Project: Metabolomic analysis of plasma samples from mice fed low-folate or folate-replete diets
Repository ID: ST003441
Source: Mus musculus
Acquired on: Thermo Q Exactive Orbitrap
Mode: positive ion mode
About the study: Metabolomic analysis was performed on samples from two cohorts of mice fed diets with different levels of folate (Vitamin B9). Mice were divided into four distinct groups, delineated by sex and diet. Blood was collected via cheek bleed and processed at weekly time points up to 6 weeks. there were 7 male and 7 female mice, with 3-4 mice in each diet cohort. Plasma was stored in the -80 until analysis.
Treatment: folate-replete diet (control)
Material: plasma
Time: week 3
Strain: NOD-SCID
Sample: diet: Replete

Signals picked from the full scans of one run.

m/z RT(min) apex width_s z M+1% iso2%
176.107 5.09 2.8e5 15 - - -
168.093 5.09 2.6e5 17 - - -
150.027 5.09 2.3e5 200 - - -
199.116 5.09 2.2e5 23 - - -
152.107 5.09 1.9e5 19 - - -
228.123 5.09 1.4e5 30 - - -
284.124 5.09 1.4e5 31 - - -
247.092 5.09 1.4e5 17 - - -
229.199 5.09 1.4e5 6 - - -
115.050 5.09 1.4e5 12 - - -
212.112 5.09 1.3e5 24 - - -
212.128 5.09 1.3e5 17 - - -
167.107 5.09 8.6e4 26 - - -
229.082 5.09 7.8e4 12 - - -
734.568 5.11 2.2e5 25 - - -
558.323 5.11 1.2e5 26 - - -
329.142 5.11 9.6e4 24 - - -
548.296 5.13 2.6e5 25 - - -
212.175 5.13 2.0e5 33 - - -
217.140 5.13 1.9e5 24 - - -
166.141 5.13 1.6e5 18 - - -
246.134 5.13 1.5e5 24 - - -
129.143 5.13 1.3e5 19 - - -
98.077 5.13 1.2e5 12 - - -
370.355 5.13 1.1e5 19 - - -
127.050 5.13 1.1e5 26 - - -
90.066 5.13 9.5e4 9 - - -
115.095 5.13 8.2e4 28 - - -
168.113 5.13 8.1e4 103 - - -
203.184 5.15 1.4e5 26 - - -
380.173 5.15 1.3e5 49 - - -
277.199 5.15 1.2e5 17 - - -
226.107 5.15 9.0e4 29 - - -
252.048 5.15 8.7e4 46 - - -
143.118 5.15 8.1e4 13 - - -
98.060 5.15 8.1e4 26 - - -
331.988 5.15 7.9e4 24 - - -
145.061 5.15 7.7e4 29 - - -
121.028 5.15 7.3e4 23 - - -
157.097 5.15 7.3e4 44 - - -
200.164 5.15 7.2e4 11 - - -
827.748 5.17 2.1e5 35 - - -
200.128 5.17 1.2e5 45 - - -
336.193 5.17 9.8e4 178 - - -
128.098 5.17 9.7e4 14 - - -
87.044 5.17 8.5e4 26 - - -
177.055 5.17 7.7e4 17 - - -
137.071 5.17 7.1e4 15 - - -
194.085 5.19 6.8e5 90 1 11 -
168.069 5.19 6.0e5 84 - - -
182.085 5.19 1.1e5 75 - - -
280.121 5.19 9.5e4 36 - - -
421.137 5.19 9.3e4 11 - - -
785.649 5.19 9.0e4 8 - - -
280.162 5.19 8.8e4 26 - - -
165.102 5.19 8.7e4 54 - - -
338.166 5.21 2.4e5 26 - - -
301.139 5.21 1.6e5 20 - - -
215.103 5.21 1.1e5 41 - - -
904.589 5.21 7.7e4 22 - - -
212.087 5.23 5.2e5 47 - - -
257.149 5.23 3.6e5 195 - - -
85.076 5.23 2.0e5 6 - - -
167.084 5.23 1.2e5 5 - - -
394.189 5.23 1.0e5 91 - - -
188.092 5.23 9.3e4 26 - - -
159.113 5.23 9.0e4 12 - - -
328.139 5.25 4.6e5 26 - - -
311.132 5.25 1.0e5 12 - - -
156.066 5.25 9.3e4 25 - - -
314.179 5.25 7.4e4 13 - - -
189.073 5.27 4.7e5 17 - - -
180.102 5.27 1.1e5 27 - - -
173.117 5.27 9.8e4 31 - - -
800.614 5.27 8.1e4 11 - - -
833.424 5.29 1.1e5 12 3 84 -
421.200 5.29 7.4e4 6 - - -
828.083 5.31 3.0e5 30 - - -
215.070 5.31 2.0e5 8 - - -
350.121 5.31 1.7e5 18 - - -
157.067 5.31 1.6e5 11 - - -
139.098 5.31 1.0e5 26 - - -
193.088 5.33 5.5e5 11 1 11 -
210.114 5.33 5.4e5 11 - - -
314.088 5.33 5.2e5 12 - - -
312.128 5.33 3.2e5 14 - - -
353.207 5.33 1.6e5 20 - - -
413.124 5.33 1.1e5 14 - - -
148.087 5.33 9.5e4 22 - - -
186.149 5.33 8.3e4 17 - - -
175.077 5.33 7.7e4 8 - - -
313.091 5.35 3.2e5 13 - - -
144.066 5.35 2.7e5 22 - - -
310.147 5.35 1.5e5 8 - - -
212.016 5.35 1.5e5 10 - - -
261.121 5.35 1.2e5 39 - - -
192.091 5.35 1.2e5 12 - - -
254.140 5.35 1.1e5 14 - - -
127.056 5.35 1.1e5 11 - - -
228.098 5.37 5.3e5 17 1 12 -
227.139 5.37 1.6e5 30 - - -
209.118 5.37 1.4e5 12 - - -
834.093 5.37 1.4e5 16 - - -
212.033 5.37 9.9e4 19 - - -
166.123 5.37 9.2e4 17 - - -
126.055 5.37 9.1e4 23 - - -
142.068 5.37 8.8e4 18 - - -
414.121 5.37 8.1e4 11 - - -
243.149 5.37 7.1e4 14 - - -
276.195 5.39 4.5e5 191 - - -
212.081 5.39 2.5e5 19 - - -
276.144 5.39 1.3e5 17 - - -
237.123 5.39 1.2e5 18 - - -
101.040 5.39 8.0e4 10 - - -
294.154 5.41 8.5e5 16 1 16 -
137.046 5.41 3.7e5 13 - - -
439.185 5.41 2.4e5 23 - - -
828.417 5.41 2.3e5 10 - - -
128.954 5.41 1.7e5 19 - - -
250.080 5.41 1.4e5 19 - - -
456.192 5.41 1.2e5 16 - - -
787.664 5.41 9.5e4 13 - - -
255.134 5.41 7.2e4 13 - - -
118.086 5.43 9.9e5 60 - - -
132.066 5.43 3.1e5 17 - - -
301.171 5.43 2.3e5 37 - - -
302.171 5.43 1.1e5 27 - - -
391.960 5.43 9.3e4 18 - - -
148.097 5.45 3.7e5 24 - - -
244.111 5.47 1.2e5 18 - - -
455.188 5.49 4.6e5 17 - - -
130.159 5.51 4.2e5 76 - - -
118.086 5.53 9.7e5 12 - - -
182.027 5.53 2.3e5 14 - - -
405.199 5.53 2.0e5 35 - - -
186.185 5.53 9.5e4 32 - - -
87.100 5.55 3.4e5 6 - - -
415.776 5.55 7.5e4 7 - - -
85.076 5.57 2.0e5 5 - - -
413.778 5.59 8.7e4 14 - - -
324.845 5.61 4.3e5 18 - - -
215.035 5.61 2.5e5 12 - - -
326.844 5.61 2.1e5 16 - - -
303.968 5.61 9.0e4 13 - - -
323.153 5.61 8.6e4 32 - - -
89.060 5.63 8.9e5 5 - - -
221.034 5.63 2.9e5 13 - - -
146.060 5.63 2.5e5 18 - - -
217.033 5.63 1.0e5 13 - - -
152.948 5.63 7.6e4 9 - - -
102.066 5.65 9.5e5 14 - - -
121.072 5.65 5.8e5 13 - - -
231.074 5.65 3.4e5 15 1 13 -
322.847 5.65 3.4e5 16 - - -
316.136 5.65 3.1e5 33 - - -
258.108 5.65 1.2e5 22 - - -
235.050 5.67 2.1e5 14 - - -
132.106 5.67 2.0e5 13 - - -
223.033 5.67 1.5e5 11 - - -
146.118 5.67 1.1e5 15 - - -
228.052 5.67 8.1e4 9 - - -
192.065 5.69 8.0e5 19 - - -
136.076 5.69 3.3e5 18 - - -
371.217 5.69 1.1e5 12 - - -
237.048 5.69 9.7e4 14 - - -
132.098 5.71 5.4e5 12 - - -
87.399 5.71 1.1e5 12 - - -
174.055 5.71 9.4e4 14 - - -
85.028 5.73 3.4e5 6 - - -
94.065 5.73 1.2e5 15 - - -
303.227 5.73 1.1e5 15 - - -
139.125 5.73 9.7e4 9 - - -
180.146 5.73 7.4e4 16 - - -
115.123 5.73 7.2e4 45 - - -
514.312 5.75 6.3e5 21 1 31 -
176.066 5.75 3.6e5 20 - - -
173.128 5.75 2.6e5 15 - - -
129.066 5.75 1.9e5 21 - - -
163.087 5.75 8.7e4 18 - - -
772.583 5.75 8.1e4 13 - - -
141.123 5.75 7.9e4 13 - - -
362.137 5.75 7.5e4 17 - - -
98.984 5.75 7.3e4 19 - - -
138.116 5.77 6.6e5 16 - - -
221.092 5.77 4.5e5 19 1 21 -
370.233 5.77 3.5e5 20 - - -
91.107 5.77 2.4e5 17 - - -
116.107 5.77 2.3e5 13 - - -
133.099 5.77 2.1e5 13 - - -
139.113 5.77 1.2e5 19 - - -
387.153 5.77 1.1e5 13 - - -
326.109 5.77 9.4e4 15 - - -
422.184 5.77 7.9e4 23 - - -
200.092 5.77 7.8e4 13 - - -
116.016 5.77 7.2e4 16 - - -
132.107 5.79 3.1e5 19 - - -
132.062 5.79 1.8e5 15 - - -
87.399 5.79 1.5e5 28 - - -
132.109 5.79 1.3e5 15 - - -
84.284 5.79 1.1e5 33 - - -
